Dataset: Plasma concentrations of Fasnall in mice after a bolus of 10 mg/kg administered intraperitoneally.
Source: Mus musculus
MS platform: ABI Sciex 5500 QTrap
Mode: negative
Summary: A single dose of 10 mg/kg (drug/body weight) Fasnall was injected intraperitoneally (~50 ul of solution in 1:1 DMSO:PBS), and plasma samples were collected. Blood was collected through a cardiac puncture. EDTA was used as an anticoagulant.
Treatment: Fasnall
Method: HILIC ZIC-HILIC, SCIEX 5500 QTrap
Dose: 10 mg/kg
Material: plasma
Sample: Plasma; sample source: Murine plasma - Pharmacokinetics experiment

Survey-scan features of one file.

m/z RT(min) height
255.230 1.33 4.6e4
227.202 1.36 6.0e3
93.035 1.38 8.6e3
195.045 1.38 3.6e3
253.217 1.41 2.3e3
143.108 1.46 4.6e4
93.035 1.69 8.5e5
195.045 1.69 7.3e5
269.249 1.69 8.7e3
227.202 2.42 4.6e3
88.052 2.62 2.1e5
87.009 2.62 2.0e4
73.030 2.66 3.0e4
62.033 2.96 4.7e6
87.009 3.09 3.0e4
71.014 3.09 3.0e2
44.998 3.37 1.5e6
59.014 3.37 6.8e5
147.045 3.73 9.9e5
120.012 5.61 1.0e4
79.957 5.61 5.1e3
79.957 5.94 3.6e3
120.012 6.05 2.4e4
78.960 6.08 1.2e2
102.056 6.29 9.6e5
128.035 6.29 2.4e5
79.957 6.37 4.1e3
88.040 6.52 7.2e5
115.004 6.52 1.5e5
87.009 6.69 1.6e3
115.004 6.75 2.3e4
73.033 6.75 1.1e4
99.009 6.75 1.3e3
120.012 7.06 3.5e5
120.012 7.15 4.9e5
74.007 7.18 1.3e5
99.009 7.22 1.3e3
120.012 7.31 2.3e5
120.012 7.44 1.2e5
111.009 8.20 3.6e4
173.009 8.20 4.3e3
71.014 8.45 4.6e3
120.012 8.58 1.5e4
115.004 8.58 5.5e3
74.007 9.01 4.9e3
